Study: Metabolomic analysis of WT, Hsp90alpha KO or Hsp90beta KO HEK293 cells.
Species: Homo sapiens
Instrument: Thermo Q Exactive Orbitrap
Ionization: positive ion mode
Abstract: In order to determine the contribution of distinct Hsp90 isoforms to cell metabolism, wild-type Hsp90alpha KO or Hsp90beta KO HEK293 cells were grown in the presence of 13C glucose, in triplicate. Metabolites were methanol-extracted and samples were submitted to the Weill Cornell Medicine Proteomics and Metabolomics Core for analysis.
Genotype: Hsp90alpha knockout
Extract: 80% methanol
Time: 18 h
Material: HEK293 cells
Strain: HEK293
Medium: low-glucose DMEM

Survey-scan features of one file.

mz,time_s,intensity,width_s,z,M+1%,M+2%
102.128,135,2.3e6,8,-,-,-
83.060,140,2.1e6,24,-,-,-
192.159,151,6.5e5,21,1,9,-
102.128,154,2.4e6,24,-,-,-
81.045,159,1.5e6,15,-,-,-
114.091,162,5.5e6,25,1,7,-
83.060,164,1.9e6,12,-,-,-
81.045,166,1.5e6,29,-,-,-
267.145,172,1.7e6,12,1,13,1
124.087,176,1.2e6,119,-,-,-
83.060,181,1.9e6,48,-,-,-
125.071,181,7.5e5,114,-,-,-
102.128,183,2.4e6,27,-,-,-
298.096,191,2.2e6,37,1,12,6
303.113,192,5.4e5,36,-,-,-
102.128,197,2.4e6,30,-,-,-
123.055,197,2.0e6,25,1,9,1
102.128,204,2.4e6,11,-,-,-
167.093,209,9.0e5,25,1,8,-
81.045,210,1.3e6,9,-,-,-
83.060,228,2.3e6,10,-,-,-
134.060,230,5.9e5,6,1,9,-
83.060,231,2.5e6,21,-,-,-
102.128,231,2.4e6,18,-,-,-
81.045,231,1.6e6,9,-,-,-
114.091,231,1.3e6,8,-,-,-
170.081,233,1.9e7,19,1,9,1
152.071,233,2.2e6,19,1,8,-
102.128,240,2.4e6,18,-,-,-
114.091,243,1.4e6,59,-,-,-
168.065,252,6.7e5,18,1,8,-
246.170,255,6.4e6,34,1,13,1
83.060,256,2.3e6,42,-,-,-
81.045,256,1.6e6,5,-,-,-
81.045,260,1.6e6,18,-,-,-
124.087,260,9.1e5,108,-,-,-
102.128,261,2.4e6,20,-,-,-
81.045,281,1.4e6,12,-,-,-
102.128,288,2.3e6,5,-,-,-
83.060,291,2.3e6,9,-,-,-
232.154,293,1.1e7,26,1,12,19
130.159,324,1.8e6,92,-,-,-
102.128,326,2.7e6,24,-,-,-
81.045,326,1.4e6,47,-,-,-
115.069,327,9.5e5,15,1,2,-
114.066,328,2.0e7,15,1,0,-
227.125,328,1.8e6,12,1,9,-
136.048,329,2.2e6,17,1,4,-
115.070,329,8.9e5,8,1,2,-
124.087,337,7.5e5,8,-,-,-
83.060,338,3.3e6,11,-,-,-
130.159,338,2.0e6,14,-,-,-
218.130,341,6.8e5,19,-,-,-
128.953,341,4.5e5,39,-,-,-
218.138,343,1.0e8,18,1,11,1
83.060,343,3.5e6,10,-,-,-
240.120,343,1.1e6,16,1,10,-
158.117,346,1.5e6,15,1,9,-
218.147,346,4.4e5,15,-,-,-
88.076,346,4.0e5,9,-,-,-
102.128,356,3.0e6,29,-,-,-
81.045,361,1.3e6,7,-,-,-
95.060,361,4.6e5,77,-,-,-
178.086,374,6.4e5,18,1,12,-
262.164,386,1.1e6,17,1,12,-
74.096,387,4.6e5,43,-,-,-
212.095,389,1.4e6,82,-,-,-
207.113,389,9.2e5,12,1,13,-
534.190,389,4.9e5,12,1,29,8
166.086,391,1.0e8,15,1,10,-
120.081,391,7.4e6,13,1,7,-
210.050,391,2.1e6,18,1,9,-
81.045,391,1.3e6,13,-,-,-
190.086,391,5.4e5,15,1,12,-
105.042,391,4.7e5,76,1,7,15
131.049,391,4.3e5,10,1,9,-
369.111,391,4.3e5,15,1,23,-
83.060,392,2.9e6,9,-,-,-
104.070,397,4.6e5,47,-,-,-
86.096,398,5.3e6,5,-,-,-
132.095,400,8.2e5,12,-,-,-
114.091,402,7.7e5,61,-,-,-
133.099,402,5.3e5,7,-,-,-
204.123,403,5.0e7,16,1,10,18
132.096,403,1.2e6,12,-,-,-
132.106,403,1.2e6,12,1,5,30
74.096,403,5.2e5,24,-,-,-
105.042,403,4.8e5,6,-,-,-
133.105,404,1.3e7,14,1,3,-
173.128,404,1.7e6,14,1,9,-
342.169,404,9.4e5,12,1,17,-
176.066,404,7.6e5,14,1,6,-
86.096,405,1.0e7,8,-,-,-
108.081,405,7.3e5,67,-,-,-
271.096,405,4.3e5,40,-,-,-
81.045,408,1.4e6,14,-,-,-
186.112,408,5.1e5,16,1,13,-
130.086,408,4.9e5,19,1,9,22
118.086,412,4.0e7,14,1,5,-
176.139,412,2.1e6,14,1,9,-
235.165,412,5.6e5,10,1,9,-
140.068,414,3.0e6,11,1,5,-
108.081,414,7.1e5,8,-,-,-
257.147,414,4.4e5,10,1,13,-
264.081,416,8.2e5,19,1,10,-
291.069,417,2.0e6,20,-,-,-
269.088,417,8.9e5,16,1,13,-
242.099,418,1.6e7,13,1,10,1
83.060,418,2.7e6,33,-,-,-
81.045,418,1.3e6,14,-,-,-
461.210,418,6.6e5,8,1,22,2
477.175,418,5.8e5,11,1,17,-
483.192,418,4.6e5,11,1,27,-
95.060,418,4.4e5,22,-,-,-
307.043,418,4.2e5,19,1,14,8
258.073,418,4.1e5,16,-,-,-
220.118,420,2.3e7,13,1,10,1
137.046,420,2.8e6,17,1,8,-
296.086,420,5.3e5,20,-,-,-
80.049,420,4.2e5,80,-,-,-
202.107,421,7.6e5,14,1,12,-
389.159,421,6.3e5,17,1,16,-
133.099,421,5.8e5,6,-,-,-
299.091,421,4.5e5,17,-,-,-
114.091,422,7.9e5,19,-,-,-
132.102,424,1.8e8,16,-,-,-
86.096,424,1.2e7,10,1,0,-
134.106,424,8.6e5,16,1,7,-
87.100,424,6.9e5,16,-,-,-
102.128,426,4.2e6,50,-,-,-
342.169,426,9.1e5,13,1,13,-
133.099,426,6.2e5,8,1,7,-
198.087,427,8.3e5,12,1,8,-
132.095,427,4.7e5,12,-,-,-
133.105,428,1.0e7,5,-,-,-
132.097,428,1.2e6,14,-,-,-
74.096,430,5.5e5,21,-,-,-
86.096,437,3.8e6,8,-,-,-
171.076,437,8.6e5,14,1,8,-
178.086,438,7.5e5,14,1,11,-
102.128,440,3.7e6,5,-,-,-
249.061,448,7.3e5,16,1,12,-
159.091,448,4.8e5,16,-,-,-
95.060,448,4.3e5,11,-,-,-
205.097,449,1.2e7,15,1,12,1
188.070,449,7.4e6,15,1,12,1
83.060,449,2.5e6,6,-,-,-
227.079,449,4.1e5,11,1,12,-
104.053,450,1.2e6,14,1,4,5
141.066,450,6.9e5,6,-,-,-
74.096,450,5.7e5,12,-,-,-
150.058,452,6.1e7,14,1,6,5
133.032,452,7.8e6,14,1,5,5
163.133,452,1.3e6,306,-,-,-
81.045,452,1.2e6,31,-,-,-
194.022,452,6.8e5,19,1,5,4
234.077,452,6.2e5,19,1,9,-
300.174,454,5.0e5,26,-,-,-
267.058,455,5.8e5,11,1,10,-
141.066,458,2.3e6,11,1,6,-
102.128,463,4.1e6,13,-,-,-
148.097,469,4.3e5,18,1,8,-
165.051,472,8.6e5,129,-,-,-
187.108,474,4.3e5,14,1,10,-
72.081,478,2.5e6,6,-,-,-
70.065,478,6.1e5,5,-,-,-
108.081,479,8.9e5,63,-,-,-
118.086,482,5.5e7,15,1,0,-
119.089,482,3.2e6,15,1,2,-
124.087,482,6.6e5,87,-,-,-
312.122,482,5.1e5,12,1,21,5
138.052,485,1.4e6,11,-,-,-
81.045,485,1.0e6,28,-,-,-
253.115,485,5.2e5,11,-,-,-
116.071,486,1.8e8,16,1,0,4
117.074,486,1.2e7,16,1,7,7
170.092,486,3.0e6,18,1,9,-
70.065,486,2.8e6,13,1,7,4
384.143,486,8.2e5,8,1,18,11
192.576,486,6.3e5,8,2,27,-
368.166,486,5.9e5,10,1,29,13
310.107,486,5.5e5,11,1,16,10
157.097,486,4.1e5,14,1,11,-
72.081,488,2.5e6,10,-,-,-
192.074,488,5.0e5,12,-,-,-
116.075,489,1.2e6,17,1,6,66
255.065,489,6.0e5,14,1,16,-
102.128,490,5.2e6,26,-,-,-
116.067,490,1.1e6,6,-,-,-
160.034,491,1.3e6,16,1,6,-
398.123,491,8.8e5,10,1,20,8
80.049,491,4.4e5,47,-,-,-
108.081,494,8.7e5,91,-,-,-
102.128,495,5.1e6,11,-,-,-
324.086,495,4.5e5,12,1,14,-
141.066,497,1.3e6,9,-,-,-
174.014,497,7.2e5,18,1,6,-
130.050,498,4.5e5,17,1,5,-
74.096,501,6.3e5,10,-,-,-
303.056,501,4.5e5,18,1,12,-
83.060,506,1.8e6,18,-,-,-
136.076,507,5.0e5,5,-,-,-
83.060,511,2.3e6,5,-,-,-
182.048,511,5.4e5,17,1,6,-
162.112,512,7.3e7,15,1,8,-
160.133,512,5.2e6,12,1,9,1
184.094,512,4.8e5,12,1,9,-
189.087,512,4.3e5,27,1,9,-
104.107,513,5.1e6,4,-,-,-
146.117,514,1.4e7,15,1,0,-
147.121,514,1.1e6,15,1,3,-
211.069,516,8.5e5,16,1,8,-
162.118,516,4.1e5,12,-,-,-
83.060,517,2.4e6,16,-,-,-
105.110,517,1.0e6,7,1,4,-
265.111,518,5.4e6,12,1,12,4
132.102,518,1.8e6,63,-,-,-
81.045,518,1.1e6,60,-,-,-
226.045,519,9.8e5,16,1,9,-
144.102,521,9.9e5,13,1,7,-
122.081,521,9.5e5,18,1,6,-
147.044,521,7.3e5,9,1,11,-
223.107,521,4.0e5,12,1,12,-
182.081,522,4.9e7,16,1,10,-
136.076,522,5.9e6,16,1,9,-
165.054,522,5.5e6,16,1,10,-
123.044,522,7.9e5,15,1,12,-
105.042,522,5.3e5,93,1,5,9
173.092,523,1.0e6,10,1,8,5
234.077,523,7.5e5,40,1,7,5
367.081,523,6.7e5,13,1,19,5
263.146,523,4.3e5,63,1,9,-
222.055,524,1.5e6,76,1,9,-
206.077,524,4.6e5,78,-,-,-
86.096,525,3.6e6,6,-,-,-
130.159,525,3.0e6,233,-,-,-
192.024,525,1.3e6,33,1,7,-
165.051,525,9.0e5,28,1,13,-
102.128,528,4.8e6,9,-,-,-
100.112,528,7.2e5,11,1,7,-
241.049,528,5.5e5,130,1,10,-
86.096,529,4.9e6,10,1,5,-
165.051,529,8.8e5,42,-,-,-
181.028,530,2.9e6,197,-,-,-
139.050,533,4.3e5,14,1,7,-
170.092,537,1.9e6,15,1,9,-
157.061,541,9.8e5,15,1,7,-
232.118,541,6.1e5,20,1,10,-
175.108,542,7.7e5,14,1,7,-
277.089,542,6.2e5,15,1,10,-
127.050,551,1.4e6,13,1,6,2
385.128,552,1.9e6,15,1,16,6
407.110,552,4.7e5,15,1,17,6
390.145,552,4.6e5,17,1,19,4
104.071,556,1.9e6,31,1,5,-
166.053,560,9.1e6,13,1,6,4
210.017,560,7.2e5,13,1,5,5
188.035,561,2.8e6,11,1,6,4
80.049,562,4.5e5,71,-,-,-
132.066,565,1.9e6,5,-,-,-
83.060,566,1.7e6,11,-,-,-
133.074,567,1.0e6,5,-,-,-
280.092,570,4.0e6,10,1,8,1
154.059,571,3.7e6,19,-,-,-
81.045,571,9.2e5,5,-,-,-
411.161,571,5.3e5,7,1,16,-
542.231,572,6.3e5,7,1,17,-
132.067,574,5.9e6,15,1,7,-
258.110,575,2.5e7,16,1,9,1
102.128,575,5.0e6,13,-,-,-
133.074,575,4.1e6,8,-,-,-
389.179,575,3.6e6,14,1,15,3
120.065,575,1.1e6,5,-,-,-
261.120,575,9.9e5,14,-,-,-
118.086,575,8.7e5,6,-,-,-
651.318,575,6.4e5,10,1,25,-
520.248,575,6.2e5,10,1,18,-
163.133,577,1.7e6,135,-,-,-
525.285,578,5.0e6,11,1,18,4
156.077,578,1.1e6,5,-,-,-
656.354,578,8.7e5,11,1,28,-
102.055,578,5.7e5,5,-,-,-
787.423,578,5.6e5,10,1,32,-
394.215,578,5.4e5,12,-,-,-
809.405,578,4.5e5,13,1,42,-
132.071,580,3.5e6,11,-,-,-
132.085,581,5.9e5,21,-,-,-
264.143,582,1.1e6,15,-,-,-
93.065,582,6.3e5,4,-,-,-
678.336,582,5.5e5,13,1,25,-
547.268,582,4.4e5,16,-,-,-
263.146,583,6.0e7,15,1,9,1
416.197,583,9.2e5,18,-,-,-
108.081,583,8.9e5,14,-,-,-
132.077,584,4.5e8,23,1,5,-
90.055,584,1.6e7,6,-,-,-
133.074,584,5.0e6,18,1,5,-
83.060,584,2.2e6,39,-,-,-
285.128,584,1.7e6,20,1,12,-
114.066,584,7.8e5,25,-,-,-
260.135,585,1.2e6,12,1,10,-
136.048,585,1.2e6,26,-,-,-
145.984,585,5.3e5,11,-,-,-
121.069,587,3.5e6,8,1,13,-
132.081,587,3.1e6,21,-,-,-
161.092,587,7.0e5,13,-,-,-
120.069,587,6.4e5,13,-,-,-
120.070,587,5.9e5,13,-,-,-
129.066,588,1.4e7,14,1,6,-
102.055,588,5.4e6,12,1,4,-
74.060,588,3.2e6,13,-,-,-
132.083,588,1.5e6,20,-,-,-
118.086,588,1.0e6,20,-,-,-
287.146,588,9.6e5,12,-,-,-
120.065,589,8.7e7,14,1,4,1
130.159,589,3.1e6,7,-,-,-
132.069,589,1.6e6,18,-,-,-
124.087,589,6.1e5,41,-,-,-
156.077,590,7.9e7,17,1,7,-
90.055,590,2.6e7,11,1,3,-
93.065,590,2.8e6,12,-,-,-
178.058,590,2.8e6,11,1,6,-
146.092,590,1.7e6,5,-,-,-
164.029,590,8.9e5,9,-,-,-
132.088,590,4.9e5,19,-,-,-
200.040,590,4.8e5,9,-,-,-
396.129,590,4.5e5,8,-,-,-
110.071,591,1.9e6,15,1,6,-
131.082,591,6.5e5,15,-,-,-
120.061,591,5.2e5,8,-,-,-
114.091,593,9.6e5,96,-,-,-
157.074,593,8.6e5,17,1,6,-
291.021,594,4.6e5,8,-,-,-
132.072,595,1.1e6,5,-,-,-
146.092,596,3.6e6,11,-,-,-
247.057,596,2.6e6,12,1,7,-
269.039,596,1.8e6,8,1,6,-
112.023,596,5.4e5,5,-,-,-
344.088,597,1.6e6,8,1,11,4
356.077,597,7.8e5,8,1,9,-
130.050,597,6.9e5,5,-,-,-
196.073,597,6.2e5,14,-,-,-
322.106,600,6.2e6,11,1,12,4
110.027,601,1.5e7,12,1,2,5
92.016,601,5.7e5,12,-,-,-
235.041,602,1.4e6,10,1,6,9
485.070,603,8.2e5,8,-,-,-
131.053,603,5.5e5,5,-,-,-
610.085,605,6.7e5,7,1,15,24
245.080,605,5.0e5,17,-,-,-
84.044,607,1.2e6,5,-,-,-
130.159,608,3.3e6,65,-,-,-
361.182,608,1.6e6,8,1,12,-
349.117,608,1.2e6,7,-,-,-
251.123,608,1.2e6,8,-,-,-
127.021,608,7.8e5,14,-,-,-
132.073,608,7.1e5,5,-,-,-
229.118,608,6.4e5,17,-,-,-
117.066,608,5.2e5,7,-,-,-
126.022,609,1.1e8,14,1,2,5
167.048,609,6.6e6,14,1,5,5
251.036,609,5.2e6,13,-,-,-
293.145,609,1.0e6,8,-,-,-
522.120,609,1.0e6,9,1,17,20
108.081,609,1.0e6,33,-,-,-
114.091,609,9.9e5,26,1,8,-
130.044,609,8.8e5,7,-,-,-
74.096,609,7.9e5,184,-,-,-
647.134,609,6.6e5,8,-,-,-
218.102,609,6.1e5,12,-,-,-
773.076,609,4.7e5,25,1,25,-
102.128,610,6.0e6,36,-,-,-
143.048,610,3.6e6,11,-,-,-
147.068,610,1.5e6,11,-,-,-
501.066,610,1.1e6,13,1,13,-
376.051,610,9.5e5,12,-,-,-
626.080,610,8.6e5,11,1,19,23
215.069,610,8.0e5,12,-,-,-
147.095,610,4.7e5,12,-,-,-
148.073,612,4.1e6,15,-,-,-
130.044,612,1.4e6,8,-,-,-
126.026,612,6.2e5,14,1,17,-
130.058,612,5.0e5,13,-,-,-
253.032,612,5.0e5,13,-,-,-
518.092,612,4.1e5,11,-,-,-
147.076,613,5.1e8,15,1,6,1
101.071,613,2.9e6,8,1,6,-
785.077,613,6.3e5,11,-,-,-
783.080,613,5.8e5,9,-,-,-
787.074,613,4.9e5,9,-,-,-
122.096,613,4.8e5,296,-,-,-
130.050,614,2.4e8,16,1,5,1
171.076,614,1.6e7,16,1,8,1
84.044,614,5.6e6,12,1,6,-
282.118,614,1.2e6,20,-,-,-
258.128,614,1.2e6,14,-,-,-
131.047,614,7.3e5,16,-,-,-
288.138,615,5.7e6,19,1,5,-
147.070,615,3.5e6,11,-,-,-
338.050,615,1.5e6,18,-,-,-
